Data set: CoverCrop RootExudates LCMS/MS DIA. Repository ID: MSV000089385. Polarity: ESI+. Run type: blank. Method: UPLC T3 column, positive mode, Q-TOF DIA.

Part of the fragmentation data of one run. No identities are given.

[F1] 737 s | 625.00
m/z (Th): 91.0539; 98.9620; 98.9851; 100.0763; 124.0876; 133.0852; 148.0874; 201.0463; 202.0497; 229.1425; 279.0935; 280.0979; 301.0755; 355.2834; 368.4244; 369.2990; 399.3075; 413.3234; 429.3208; 443.3343; 444.3380; 452.3019; 457.3506; 473.3443; 474.3152; 474.8172; 479.2593; 487.3598; 496.3291; 501.3757; 517.3690; 522.6011; 531.3879; 550.4081; 562.4069; 575.4147
Relative intensity: 9; 19; 11; 58; 37; 10; 9; 86; 11; 15; 100; 17; 23; 8; 10; 8; 19; 20; 16; 37; 9; 10; 25; 12; 19; 9; 9; 26; 10; 12; 11; 15; 17; 9; 22; 13

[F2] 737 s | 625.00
m/z (Th): 91.0546; 98.9620; 98.9833; 100.0760; 124.0876; 133.0860; 148.0873; 201.0464; 202.0505; 229.1417; 279.0936; 280.0964; 283.2625; 301.0753; 319.2252; 368.4249; 369.2989; 399.3079; 413.3239; 429.3196; 443.3347; 452.3012; 457.3499; 473.3452; 474.3146; 479.2608; 487.3604; 501.3775; 522.5969; 531.3862; 545.4023; 562.4097; 563.4091; 563.5071; 575.4123; 619.4365
Relative intensity: 9; 20; 8; 52; 41; 11; 10; 95; 8; 18; 100; 15; 9; 23; 9; 12; 11; 19; 19; 15; 37; 11; 23; 12; 18; 8; 24; 14; 14; 16; 8; 24; 8; 8; 10; 8

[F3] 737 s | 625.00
m/z (Th): 91.0548; 98.9621; 98.9841; 100.0759; 124.0875; 133.0860; 148.0860; 201.0467; 202.0510; 229.1420; 279.0936; 280.0980; 283.2655; 301.0750; 319.2274; 355.2822; 368.4255; 369.2973; 385.2957; 399.3076; 413.3251; 429.3172; 443.3339; 452.3009; 457.3502; 473.3470; 474.3142; 479.2624; 487.3607; 501.3740; 517.3704; 522.5978; 531.3890; 562.4091; 563.4129; 575.4164
Relative intensity: 8; 18; 9; 52; 37; 12; 10; 100; 9; 15; 94; 17; 9; 22; 9; 7; 10; 7; 7; 20; 17; 12; 32; 11; 23; 11; 11; 10; 22; 11; 8; 14; 15; 22; 8; 10

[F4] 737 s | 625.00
m/z (Th): 91.0543; 98.9618; 98.9840; 100.0761; 124.0875; 133.0861; 148.0873; 201.0463; 202.0501; 229.1418; 230.1415; 279.0938; 280.0967; 301.0744; 319.2249; 368.4257; 369.2987; 399.3064; 413.3235; 429.3180; 443.3346; 444.3389; 452.3024; 457.3504; 473.3434; 474.3161; 479.2639; 487.3601; 501.3783; 517.3680; 522.5967; 531.3859; 562.4079; 563.4081; 563.5037; 575.4139
Relative intensity: 10; 22; 9; 65; 44; 13; 12; 93; 10; 17; 8; 100; 19; 23; 9; 11; 10; 23; 22; 15; 42; 9; 12; 28; 12; 9; 14; 25; 17; 9; 15; 15; 22; 10; 9; 12

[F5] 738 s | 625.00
m/z (Th): 91.0548; 98.9616; 98.9861; 100.0760; 100.9583; 124.0869; 133.0861; 148.0869; 201.0465; 202.0514; 229.1416; 279.0937; 280.0980; 283.2640; 301.0763; 319.2248; 333.2050; 335.2212; 355.2835; 368.4281; 399.3086; 413.3250; 429.3182; 443.3352; 444.3398; 452.3022; 457.3503; 473.3445; 479.2598; 487.3611; 501.3758; 522.5974; 531.3863; 545.4027; 562.4066; 575.4127
Relative intensity: 8; 18; 11; 58; 9; 37; 11; 10; 95; 10; 15; 100; 18; 11; 27; 9; 8; 8; 8; 11; 21; 23; 16; 39; 8; 8; 27; 16; 10; 26; 13; 13; 14; 8; 17; 10

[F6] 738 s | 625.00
m/z (Th): 91.0545; 98.9621; 98.9849; 100.0758; 124.0874; 133.0857; 148.0867; 194.1152; 201.0468; 202.0500; 229.1414; 279.0936; 280.0970; 283.2632; 301.0764; 319.2226; 333.2030; 335.2206; 368.4253; 369.2967; 399.3080; 413.3228; 429.3168; 443.3342; 444.3376; 457.3491; 473.3452; 479.2653; 487.3612; 501.3765; 517.3742; 522.5969; 531.3871; 562.4105; 575.4144; 619.4453
Relative intensity: 8; 19; 11; 56; 41; 13; 10; 8; 92; 10; 16; 100; 16; 7; 21; 7; 9; 7; 10; 9; 22; 19; 12; 36; 7; 23; 12; 11; 23; 14; 8; 12; 14; 10; 10; 7

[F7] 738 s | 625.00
m/z (Th): 91.0545; 98.9615; 98.9836; 100.0759; 124.0870; 133.0857; 148.0872; 194.1155; 201.0466; 202.0501; 229.1418; 279.0936; 280.0971; 283.2634; 301.0747; 333.2030; 335.2197; 368.4283; 369.2987; 399.3090; 413.3242; 429.3192; 441.2975; 443.3339; 444.3390; 457.3495; 473.3438; 479.2624; 485.3827; 487.3606; 501.3741; 517.3729; 522.5981; 531.3891; 545.4021; 575.4097
Relative intensity: 8; 16; 8; 52; 34; 10; 9; 14; 100; 12; 12; 94; 15; 8; 18; 7; 7; 9; 10; 19; 17; 14; 8; 32; 8; 22; 11; 9; 7; 26; 14; 7; 11; 13; 8; 7

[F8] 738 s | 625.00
m/z (Th): 91.0544; 98.9619; 98.9846; 100.0760; 124.0868; 133.0863; 148.0867; 194.1166; 201.0470; 202.0498; 229.1421; 279.0936; 280.0977; 283.2639; 301.0768; 319.2253; 355.2828; 368.4208; 369.2955; 399.3069; 413.3232; 429.3177; 443.3328; 444.3373; 457.3498; 473.3452; 479.2620; 485.3811; 487.3597; 501.3752; 517.3710; 522.5971; 531.3864; 545.4042; 575.4131; 604.4889
Relative intensity: 11; 20; 8; 62; 39; 12; 9; 24; 100; 8; 15; 99; 16; 9; 23; 9; 7; 7; 8; 20; 19; 17; 37; 8; 20; 13; 10; 9; 25; 15; 10; 11; 14; 8; 10; 8

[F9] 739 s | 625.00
m/z (Th): 98.9617; 100.0762; 124.0872; 133.0864; 148.0876; 194.1158; 201.0463; 202.0508; 229.1414; 230.1436; 279.0941; 280.0989; 283.2631; 301.0750; 335.2165; 355.2823; 368.4234; 369.2957; 399.3086; 413.3244; 429.3183; 443.3344; 444.3369; 457.3503; 473.3433; 479.2659; 485.3808; 487.3594; 488.3646; 501.3766; 517.3679; 522.5979; 531.3862; 561.3956; 563.5034; 575.4146
Relative intensity: 18; 57; 36; 11; 8; 25; 90; 10; 14; 8; 100; 18; 8; 24; 7; 9; 9; 8; 17; 18; 19; 35; 9; 26; 12; 11; 9; 20; 8; 15; 9; 10; 14; 8; 7; 9

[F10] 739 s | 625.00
m/z (Th): 91.0546; 98.9621; 98.9834; 100.0760; 124.0865; 133.0864; 148.0865; 194.1149; 201.0470; 202.0502; 229.1415; 230.1411; 279.0939; 280.0959; 283.2650; 301.0749; 319.2240; 368.4259; 369.2991; 399.3094; 413.3236; 429.3191; 443.3341; 444.3369; 457.3495; 473.3447; 485.3823; 487.3600; 501.3772; 517.3698; 522.5989; 531.3888; 545.4017; 575.4145; 604.4924; 615.5186
Relative intensity: 7; 15; 7; 59; 36; 13; 8; 23; 92; 10; 16; 7; 100; 16; 11; 23; 7; 10; 9; 16; 18; 12; 34; 8; 23; 10; 9; 21; 11; 7; 8; 13; 9; 9; 8; 10

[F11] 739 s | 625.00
m/z (Th): 91.0541; 98.9613; 98.9850; 100.0759; 124.0870; 133.0850; 148.0877; 194.1161; 201.0466; 202.0502; 229.1410; 279.0938; 280.0986; 283.2631; 301.0758; 319.2266; 368.4244; 369.2965; 399.3092; 413.3228; 429.3174; 443.3341; 444.3369; 457.3477; 473.3447; 479.2635; 485.3824; 487.3608; 501.3754; 517.3703; 522.5988; 531.3851; 545.4033; 575.4114; 604.4901; 615.5193
Relative intensity: 10; 18; 9; 63; 47; 14; 10; 30; 98; 10; 16; 100; 21; 11; 23; 11; 10; 12; 25; 20; 16; 37; 9; 25; 13; 13; 10; 26; 13; 8; 10; 15; 8; 11; 9; 16

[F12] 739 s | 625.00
m/z (Th): 91.0550; 98.9618; 98.9850; 100.0759; 124.0873; 133.0867; 148.0880; 194.1165; 201.0471; 202.0495; 229.1410; 279.0940; 280.0978; 283.2638; 301.0765; 319.2245; 335.2206; 368.4268; 369.3005; 385.2954; 399.3084; 413.3244; 429.3196; 441.2970; 443.3352; 444.3376; 457.3497; 473.3436; 479.2649; 485.3848; 487.3607; 501.3779; 517.3717; 531.3884; 575.4108; 615.5211
Relative intensity: 10; 17; 10; 55; 40; 12; 8; 19; 85; 9; 14; 100; 17; 9; 26; 9; 7; 11; 9; 8; 18; 18; 15; 7; 31; 7; 19; 11; 9; 10; 20; 15; 8; 16; 9; 15

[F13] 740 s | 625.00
m/z (Th): 91.0545; 98.9623; 98.9844; 100.0763; 124.0871; 133.0860; 148.0875; 194.1168; 201.0466; 202.0497; 229.1427; 279.0939; 280.0970; 301.0757; 319.2251; 333.2036; 368.4246; 369.2964; 385.2934; 399.3087; 413.3225; 429.3160; 443.3350; 457.3492; 473.3463; 479.2622; 485.3819; 487.3629; 501.3759; 517.3735; 522.5970; 531.3853; 550.6329; 575.4144; 596.6006; 615.5154
Relative intensity: 7; 15; 8; 53; 34; 14; 10; 15; 86; 8; 17; 100; 17; 21; 7; 8; 11; 9; 8; 20; 17; 13; 32; 21; 12; 8; 10; 25; 13; 9; 9; 14; 7; 8; 9; 14

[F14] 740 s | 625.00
m/z (Th): 91.0543; 95.0859; 98.9619; 98.9847; 100.0761; 124.0874; 133.0862; 148.0891; 194.1156; 201.0466; 202.0506; 229.1418; 279.0937; 280.0980; 283.2647; 301.0760; 333.2048; 368.4226; 369.2979; 399.3066; 413.3231; 429.3179; 443.3340; 457.3494; 473.3462; 479.2631; 485.3836; 487.3607; 501.3753; 517.3719; 522.5999; 531.3882; 545.4066; 575.4117; 596.5984; 615.5182
Relative intensity: 9; 8; 19; 11; 54; 39; 15; 8; 8; 100; 12; 16; 99; 14; 9; 22; 8; 9; 11; 20; 19; 15; 37; 24; 13; 9; 10; 23; 14; 10; 8; 13; 9; 9; 10; 13

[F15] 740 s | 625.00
m/z (Th): 91.0536; 98.9623; 98.9839; 100.0757; 124.0870; 133.0849; 148.0874; 201.0467; 202.0497; 229.1418; 279.0939; 280.0967; 283.2645; 301.0763; 319.2252; 335.2209; 368.4258; 369.2995; 399.3082; 413.3241; 429.3188; 443.3335; 444.3405; 457.3492; 473.3459; 479.2626; 485.3800; 487.3621; 501.3778; 517.3690; 531.3850; 561.3951; 575.4130; 596.5987; 615.5202; 617.4586
Relative intensity: 8; 20; 9; 57; 39; 13; 9; 93; 11; 17; 100; 14; 11; 22; 10; 7; 12; 11; 20; 21; 15; 38; 8; 22; 14; 11; 11; 24; 14; 8; 14; 8; 11; 9; 8; 9

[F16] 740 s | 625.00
m/z (Th): 91.0547; 98.9621; 98.9843; 100.0758; 124.0873; 133.0863; 148.0867; 177.1129; 201.0466; 202.0499; 229.1418; 279.0940; 280.0982; 283.2648; 301.0753; 319.2249; 368.4254; 369.2977; 399.3072; 413.3251; 429.3167; 443.3348; 444.3398; 457.3517; 473.3459; 479.2645; 485.3826; 487.3600; 501.3769; 517.3718; 531.3879; 549.4866; 561.3912; 575.4111; 596.5962; 617.4605
Relative intensity: 8; 16; 9; 53; 35; 15; 12; 7; 94; 10; 16; 100; 18; 8; 22; 9; 9; 8; 19; 16; 13; 34; 7; 25; 12; 12; 10; 24; 13; 8; 12; 8; 7; 9; 8; 19

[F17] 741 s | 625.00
m/z (Th): 91.0548; 98.9622; 100.0762; 124.0871; 133.0832; 133.0901; 148.0873; 201.0470; 202.0491; 229.1416; 279.0938; 280.0963; 283.2636; 301.0762; 319.2247; 368.4262; 369.2979; 399.3085; 413.3252; 429.3196; 443.3335; 457.3498; 473.3435; 479.2627; 485.3809; 487.3609; 501.3768; 517.3741; 531.3874; 545.4038; 561.3947; 575.4139; 596.5991; 617.4604; 618.4670; 619.4609
Relative intensity: 9; 20; 61; 40; 10; 9; 8; 95; 10; 18; 100; 19; 9; 26; 10; 11; 11; 22; 20; 13; 35; 24; 12; 11; 13; 24; 15; 9; 14; 9; 8; 11; 10; 31; 9; 14

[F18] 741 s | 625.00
m/z (Th): 91.0550; 98.9617; 98.9840; 100.0757; 124.0871; 133.0865; 148.0865; 201.0467; 202.0523; 229.1423; 279.0939; 280.0975; 283.2636; 301.0756; 333.2044; 368.4272; 369.2975; 399.3086; 413.3251; 429.3189; 443.3346; 444.3375; 457.3505; 473.3453; 479.2628; 485.3828; 487.3615; 501.3748; 517.3705; 531.3860; 545.4034; 573.4343; 575.4156; 617.4599; 618.4659; 619.4592
Relative intensity: 10; 21; 8; 57; 32; 16; 8; 94; 11; 16; 100; 18; 10; 20; 9; 11; 9; 19; 20; 14; 38; 8; 24; 10; 9; 14; 24; 13; 9; 14; 8; 11; 10; 42; 14; 24

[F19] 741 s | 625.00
m/z (Th): 91.0547; 98.9614; 98.9855; 100.0760; 124.0875; 133.0863; 148.0873; 201.0468; 202.0494; 229.1422; 279.0940; 280.0985; 283.2633; 301.0768; 319.2240; 368.4272; 369.2986; 399.3103; 413.3230; 429.3190; 443.3349; 457.3499; 473.3460; 479.2642; 485.3831; 487.3609; 501.3756; 517.3740; 529.4104; 531.3855; 573.4351; 575.4147; 612.4117; 617.4615; 618.4626; 619.4620
Relative intensity: 9; 18; 9; 59; 41; 16; 10; 100; 10; 18; 100; 20; 10; 23; 10; 11; 12; 19; 22; 15; 42; 23; 13; 10; 14; 24; 16; 9; 10; 12; 22; 11; 9; 64; 18; 32

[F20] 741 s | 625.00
m/z (Th): 98.9611; 100.0759; 124.0873; 133.0866; 148.0875; 201.0467; 229.1416; 279.0938; 280.0974; 283.2650; 301.0754; 368.4240; 369.2975; 387.2473; 399.3083; 413.3234; 429.3180; 443.3343; 457.3501; 473.3434; 479.2637; 485.3803; 487.3611; 501.3759; 517.3737; 529.4080; 531.3873; 550.6295; 573.4333; 574.4352; 575.4168; 612.4116; 617.4601; 618.4637; 619.4632; 620.4665
Relative intensity: 13; 52; 34; 18; 9; 88; 14; 100; 18; 9; 20; 9; 11; 9; 16; 16; 11; 32; 19; 10; 12; 13; 21; 13; 9; 13; 10; 9; 34; 10; 11; 9; 73; 22; 37; 12

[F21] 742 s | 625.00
m/z (Th): 91.0556; 98.9627; 100.0758; 124.0875; 133.0866; 148.0870; 201.0463; 229.1413; 279.0940; 280.0978; 283.2645; 301.0768; 368.4270; 369.2987; 385.2920; 399.3071; 413.3241; 429.3209; 443.3342; 457.3499; 473.3446; 479.2639; 485.3808; 487.3626; 501.3774; 529.4076; 531.3875; 550.6293; 573.4345; 574.4384; 575.4166; 612.4084; 617.4601; 618.4631; 619.4620; 620.4682
Relative intensity: 10; 22; 46; 39; 16; 11; 90; 16; 100; 17; 12; 19; 12; 10; 9; 19; 18; 16; 31; 22; 11; 12; 14; 23; 12; 24; 12; 11; 58; 15; 11; 9; 80; 22; 47; 14

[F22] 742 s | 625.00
m/z (Th): 98.9618; 100.0760; 124.0873; 133.0861; 201.0467; 202.0515; 229.1413; 279.0937; 280.0983; 301.0761; 397.3292; 399.3087; 413.3225; 429.3187; 441.3539; 443.3351; 457.3492; 473.3444; 479.2646; 485.3813; 487.3622; 501.3772; 517.3696; 529.4069; 530.4104; 531.3884; 550.6284; 573.4337; 574.4372; 575.4173; 604.4893; 612.4100; 617.4601; 618.4650; 619.4628; 620.4663
Relative intensity: 18; 53; 39; 17; 89; 11; 14; 100; 17; 22; 10; 20; 19; 13; 13; 35; 23; 12; 11; 25; 26; 14; 10; 42; 13; 16; 16; 76; 21; 11; 9; 12; 78; 24; 45; 14

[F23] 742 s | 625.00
m/z (Th): 98.9625; 100.0760; 124.0875; 133.0862; 148.0886; 201.0468; 202.0493; 229.1407; 279.0935; 280.0983; 283.2637; 301.0766; 369.2989; 397.3286; 399.3090; 413.3243; 429.3193; 441.3555; 443.3341; 457.3506; 473.3464; 485.3820; 486.3872; 487.3617; 501.3764; 529.4076; 530.4138; 531.3921; 550.6274; 573.4335; 574.4382; 575.4249; 612.4126; 617.4603; 618.4649; 619.4636
Relative intensity: 20; 60; 39; 16; 13; 93; 12; 15; 100; 19; 11; 23; 10; 18; 21; 19; 15; 24; 34; 22; 13; 43; 11; 23; 13; 64; 15; 15; 19; 89; 23; 16; 13; 61; 21; 35

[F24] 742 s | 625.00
m/z (Th): 98.9611; 100.0761; 124.0871; 133.0857; 201.0467; 229.1411; 279.0937; 280.0971; 301.0765; 368.4250; 369.2980; 397.3286; 399.3097; 413.3237; 429.3197; 441.3552; 443.3343; 457.3491; 473.3475; 479.2604; 485.3809; 486.3860; 487.3614; 501.3787; 529.4076; 530.4115; 531.3881; 550.6281; 573.4336; 574.4388; 575.4206; 604.4902; 612.4128; 617.4604; 618.4626; 619.4644
Relative intensity: 18; 62; 39; 19; 98; 15; 100; 20; 19; 12; 11; 32; 20; 20; 13; 43; 36; 23; 13; 11; 71; 20; 26; 21; 97; 26; 17; 24; 96; 28; 16; 12; 13; 49; 17; 27

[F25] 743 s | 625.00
m/z (Th): 98.9617; 100.0761; 124.0875; 133.0868; 201.0462; 202.0517; 229.1428; 279.0938; 280.0985; 301.0761; 369.2990; 397.3282; 399.3086; 413.3237; 429.3178; 441.3540; 442.3592; 443.3354; 457.3495; 473.3464; 479.2624; 485.3812; 486.3875; 487.3638; 501.3785; 529.4073; 530.4111; 531.3848; 550.6298; 551.6310; 573.4332; 574.4377; 575.4189; 612.4099; 617.4606; 619.4637
Relative intensity: 18; 55; 37; 14; 94; 11; 17; 98; 18; 21; 10; 47; 20; 15; 13; 59; 13; 34; 21; 12; 10; 94; 21; 25; 14; 100; 27; 11; 25; 10; 78; 19; 11; 14; 27; 15

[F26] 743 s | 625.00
m/z (Th): 98.9618; 100.0765; 124.0869; 133.0858; 148.0871; 201.0466; 229.1411; 279.0938; 280.0978; 301.0766; 368.4248; 369.2968; 397.3288; 398.3330; 399.3084; 413.3235; 429.3211; 441.3546; 442.3590; 443.3346; 457.3495; 473.3449; 485.3813; 486.3848; 487.3657; 501.3761; 529.4072; 530.4117; 531.3919; 550.6265; 551.6295; 573.4337; 574.4354; 612.4095; 612.9142; 617.4594
Relative intensity: 15; 46; 29; 12; 9; 70; 13; 74; 13; 15; 8; 10; 57; 12; 15; 14; 10; 80; 20; 28; 20; 12; 100; 25; 21; 10; 97; 28; 13; 23; 9; 53; 15; 12; 10; 14

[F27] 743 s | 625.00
m/z (Th): 98.9614; 100.0763; 124.0871; 133.0861; 201.0467; 202.0516; 229.1413; 279.0934; 280.0966; 301.0757; 368.4253; 369.2983; 397.3284; 398.3319; 399.3098; 413.3247; 429.3189; 441.3545; 442.3588; 443.3342; 457.3510; 473.3444; 479.2623; 485.3810; 486.3851; 487.3628; 501.3725; 529.4075; 530.4101; 531.3848; 550.6290; 551.6310; 573.4333; 574.4355; 612.4114; 612.9124
Relative intensity: 12; 39; 25; 10; 62; 7; 11; 57; 10; 13; 6; 7; 57; 11; 12; 12; 10; 83; 20; 24; 15; 7; 6; 100; 26; 14; 9; 78; 20; 8; 27; 9; 31; 9; 11; 7

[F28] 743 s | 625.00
m/z (Th): 98.9623; 98.9852; 100.0765; 124.0868; 133.0867; 148.0889; 201.0466; 229.1415; 279.0936; 280.0972; 301.0768; 368.4259; 369.2990; 397.3290; 398.3321; 399.3086; 413.3235; 429.3199; 441.3549; 442.3581; 443.3362; 444.3395; 457.3490; 473.3456; 485.3811; 486.3845; 487.3642; 501.3726; 529.4070; 530.4105; 531.3909; 550.6286; 551.6320; 573.4337; 612.4122; 612.9130
Relative intensity: 11; 7; 36; 24; 10; 7; 62; 12; 66; 11; 15; 7; 6; 69; 14; 13; 11; 9; 97; 23; 25; 7; 17; 7; 100; 25; 18; 8; 61; 16; 10; 44; 16; 17; 14; 6

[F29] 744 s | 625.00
m/z (Th): 98.9619; 100.0762; 124.0876; 133.0871; 148.0871; 201.0466; 202.0508; 229.1422; 279.0938; 280.0983; 283.2659; 301.0760; 368.4261; 369.2965; 397.3291; 398.3333; 399.3088; 413.3231; 429.3187; 441.3552; 442.3599; 443.3358; 457.3495; 473.3442; 485.3809; 486.3856; 487.3619; 501.3753; 529.4071; 530.4113; 531.3893; 550.6284; 551.6316; 573.4332; 612.4121; 612.9139
Relative intensity: 11; 35; 27; 9; 7; 67; 8; 10; 67; 11; 7; 15; 6; 7; 67; 15; 15; 12; 9; 100; 23; 24; 13; 9; 92; 23; 15; 7; 43; 12; 10; 88; 31; 9; 11; 8

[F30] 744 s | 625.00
m/z (Th): 98.9616; 100.0759; 124.0871; 133.0867; 201.0466; 229.1422; 279.0938; 280.0974; 301.0751; 311.2949; 369.2978; 397.3293; 398.3330; 399.3090; 413.3228; 429.3189; 437.3029; 441.3549; 442.3600; 443.3365; 457.3486; 473.3439; 485.3817; 486.3855; 487.3646; 501.3772; 529.4080; 531.3897; 550.6285; 551.6317; 552.6376; 576.4246; 612.4131; 612.9135
Relative intensity: 6; 21; 14; 4; 33; 6; 39; 7; 8; 5; 5; 35; 7; 7; 6; 6; 4; 54; 11; 15; 9; 5; 43; 11; 10; 5; 17; 6; 100; 38; 6; 6; 7; 5

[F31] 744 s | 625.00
m/z (Th): 100.0760; 124.0873; 201.0465; 229.1411; 279.0937; 301.0755; 397.3282; 399.3083; 413.3230; 437.3034; 441.3555; 442.3597; 443.3355; 457.3492; 485.3817; 486.3844; 487.3636; 529.4076; 550.6285; 551.6318; 552.6350; 576.4229; 612.4106
Relative intensity: 13; 8; 21; 4; 23; 7; 16; 5; 5; 4; 26; 5; 8; 4; 19; 4; 6; 6; 100; 39; 7; 4; 4

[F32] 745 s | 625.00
m/z (Th): 100.0759; 124.0873; 201.0471; 279.0941; 301.0751; 397.3290; 437.3039; 441.3551; 443.3358; 457.3510; 485.3823; 487.3629; 550.6290; 551.6322; 552.6362
Relative intensity: 10; 6; 14; 16; 5; 7; 4; 12; 6; 4; 8; 4; 100; 38; 7

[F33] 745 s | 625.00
m/z (Th): 100.0760; 124.0872; 201.0470; 279.0939; 301.0762; 437.3027; 441.3556; 443.3351; 550.6287; 551.6315; 552.6349
Relative intensity: 7; 5; 12; 12; 4; 5; 7; 4; 100; 39; 7

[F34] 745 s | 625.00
m/z (Th): 100.0761; 124.0873; 201.0469; 279.0940; 315.2328; 437.3033; 443.3341; 550.6287; 551.6318; 552.6358
Relative intensity: 7; 5; 12; 13; 4; 6; 4; 100; 39; 7

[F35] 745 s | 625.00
m/z (Th): 100.0765; 124.0872; 201.0467; 279.0938; 437.3032; 550.6285; 551.6318; 552.6356
Relative intensity: 6; 4; 9; 11; 5; 100; 40; 7

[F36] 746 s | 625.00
m/z (Th): 100.0760; 201.0466; 279.0942; 437.3031; 550.6290; 551.6321; 552.6357
Relative intensity: 7; 9; 10; 5; 100; 40; 8

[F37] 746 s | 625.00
m/z (Th): 100.0762; 124.0874; 201.0463; 279.0939; 443.3343; 550.6287; 551.6319; 552.6354
Relative intensity: 7; 5; 10; 11; 4; 100; 40; 7

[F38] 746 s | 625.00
m/z (Th): 100.0758; 124.0872; 201.0462; 279.0931; 443.3331; 550.6283; 551.6310; 552.6346
Relative intensity: 8; 5; 12; 12; 4; 100; 38; 7

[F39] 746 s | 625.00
m/z (Th): 100.0759; 124.0868; 201.0465; 279.0942; 301.0767; 443.3349; 550.6288; 551.6320; 552.6345
Relative intensity: 8; 5; 13; 15; 5; 5; 100; 41; 7

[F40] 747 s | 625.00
m/z (Th): 100.0758; 124.0873; 201.0464; 279.0942; 301.0762; 443.3349; 550.6284; 551.6317; 552.6349; 612.4113
Relative intensity: 9; 6; 16; 17; 5; 5; 100; 40; 7; 5
